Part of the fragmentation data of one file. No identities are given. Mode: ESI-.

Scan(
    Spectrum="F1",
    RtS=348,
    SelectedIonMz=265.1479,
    MZ=[265.1483, 96.9602],
    relInt=[100, 20]
)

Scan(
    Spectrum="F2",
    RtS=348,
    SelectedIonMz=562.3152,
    MZ=[562.3152],
    relInt=[100]
)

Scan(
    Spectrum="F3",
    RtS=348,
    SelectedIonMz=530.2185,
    MZ=[530.2189],
    relInt=[100]
)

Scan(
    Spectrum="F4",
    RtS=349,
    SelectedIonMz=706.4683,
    MZ=[706.4685],
    relInt=[100]
)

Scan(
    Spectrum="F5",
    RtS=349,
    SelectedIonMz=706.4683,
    MZ=[265.1479, 706.4702, 96.9601, 266.1508, 202.0788],
    relInt=[100, 6, 5, 3, 2]
)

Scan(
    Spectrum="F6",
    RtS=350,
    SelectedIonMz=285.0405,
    MZ=[285.0405],
    relInt=[100]
)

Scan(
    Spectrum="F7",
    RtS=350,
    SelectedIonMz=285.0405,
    MZ=[285.0408, 202.0788],
    relInt=[100, 3]
)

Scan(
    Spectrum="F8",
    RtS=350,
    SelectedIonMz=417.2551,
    MZ=[415.2488, 417.2551],
    relInt=[100, 5]
)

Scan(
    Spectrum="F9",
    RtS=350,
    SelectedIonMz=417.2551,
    MZ=[417.2553, 195.0619, 194.0585, 196.0634, 202.0788, 150.0686, 373.2657, 151.0720, 152.0744],
    relInt=[100, 24, 19, 16, 7, 6, 6, 5, 3]
)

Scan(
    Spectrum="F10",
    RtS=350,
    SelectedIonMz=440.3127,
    MZ=[440.3128],
    relInt=[100]
)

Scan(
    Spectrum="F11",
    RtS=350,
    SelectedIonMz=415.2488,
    MZ=[415.2488],
    relInt=[100]
)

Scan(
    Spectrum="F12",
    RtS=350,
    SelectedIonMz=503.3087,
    MZ=[503.3087],
    relInt=[100]
)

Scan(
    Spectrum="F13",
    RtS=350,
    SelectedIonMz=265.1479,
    MZ=[265.1479, 96.9601],
    relInt=[100, 21]
)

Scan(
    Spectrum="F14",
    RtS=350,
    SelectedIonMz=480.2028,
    MZ=[480.2028, 285.0403],
    relInt=[100, 10]
)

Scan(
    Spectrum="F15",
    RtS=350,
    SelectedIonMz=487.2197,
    MZ=[487.2196],
    relInt=[100]
)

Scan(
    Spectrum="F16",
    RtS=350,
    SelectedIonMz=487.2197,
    MZ=[487.2202, 442.2268, 427.2031, 367.1316, 175.0764, 250.1120, 202.0788, 410.2005, 352.1084],
    relInt=[100, 96, 41, 16, 14, 13, 13, 12, 10]
)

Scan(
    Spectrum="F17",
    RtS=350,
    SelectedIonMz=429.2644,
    MZ=[429.2656, 202.0788],
    relInt=[100, 3]
)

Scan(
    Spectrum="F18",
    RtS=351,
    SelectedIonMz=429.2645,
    MZ=[429.2658, 202.0788],
    relInt=[100, 2]
)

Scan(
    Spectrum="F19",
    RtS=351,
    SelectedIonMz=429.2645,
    MZ=[429.2651, 202.0788],
    relInt=[100, 5]
)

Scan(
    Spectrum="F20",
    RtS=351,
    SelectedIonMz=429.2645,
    MZ=[429.2645],
    relInt=[100]
)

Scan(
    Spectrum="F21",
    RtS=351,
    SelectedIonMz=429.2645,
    MZ=[429.2649, 202.0788],
    relInt=[100, 4]
)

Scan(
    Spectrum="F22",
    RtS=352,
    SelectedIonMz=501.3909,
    MZ=[501.3908],
    relInt=[100]
)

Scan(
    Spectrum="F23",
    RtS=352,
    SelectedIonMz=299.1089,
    MZ=[299.1089],
    relInt=[100]
)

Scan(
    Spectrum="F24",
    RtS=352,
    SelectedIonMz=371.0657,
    MZ=[223.0283, 371.0654, 149.0096, 89.0428],
    relInt=[100, 82, 42, 26]
)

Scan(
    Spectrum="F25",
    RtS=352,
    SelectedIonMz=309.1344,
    MZ=[309.1345],
    relInt=[100]
)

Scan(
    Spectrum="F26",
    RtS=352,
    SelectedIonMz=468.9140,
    MZ=[468.9141],
    relInt=[100]
)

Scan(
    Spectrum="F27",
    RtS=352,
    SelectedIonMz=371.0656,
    MZ=[371.0656],
    relInt=[100]
)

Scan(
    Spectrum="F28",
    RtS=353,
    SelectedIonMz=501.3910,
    MZ=[159.1139, 441.3695, 202.0788],
    relInt=[100, 98, 11]
)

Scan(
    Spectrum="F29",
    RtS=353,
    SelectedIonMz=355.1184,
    MZ=[355.1185],
    relInt=[100]
)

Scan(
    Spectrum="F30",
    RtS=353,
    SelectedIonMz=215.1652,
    MZ=[215.1652],
    relInt=[100]
)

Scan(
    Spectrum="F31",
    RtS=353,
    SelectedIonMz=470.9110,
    MZ=[470.9110, 468.9140],
    relInt=[100, 49]
)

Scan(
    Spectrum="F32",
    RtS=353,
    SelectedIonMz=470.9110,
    MZ=[470.9108, 434.9344],
    relInt=[100, 29]
)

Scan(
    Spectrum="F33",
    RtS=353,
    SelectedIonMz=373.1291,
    MZ=[373.1289],
    relInt=[100]
)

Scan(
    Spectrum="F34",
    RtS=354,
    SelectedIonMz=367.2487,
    MZ=[367.2486],
    relInt=[100]
)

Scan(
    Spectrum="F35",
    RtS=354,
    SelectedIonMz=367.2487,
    MZ=[305.2488, 367.2516, 167.1079, 185.1184, 202.0788, 87.0452],
    relInt=[100, 97, 76, 75, 49, 35]
)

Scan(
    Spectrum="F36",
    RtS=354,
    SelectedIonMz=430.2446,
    MZ=[430.2445],
    relInt=[100]
)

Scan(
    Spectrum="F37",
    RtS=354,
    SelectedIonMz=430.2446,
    MZ=[61.9884, 202.0788, 367.2491],
    relInt=[100, 19, 13]
)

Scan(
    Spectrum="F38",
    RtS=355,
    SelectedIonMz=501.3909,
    MZ=[159.1141, 441.3700, 202.0788, 201.1246],
    relInt=[100, 81, 11, 9]
)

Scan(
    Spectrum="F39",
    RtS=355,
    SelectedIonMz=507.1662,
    MZ=[507.1661],
    relInt=[100]
)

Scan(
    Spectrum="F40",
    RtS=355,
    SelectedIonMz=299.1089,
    MZ=[263.1325, 299.1090],
    relInt=[100, 77]
)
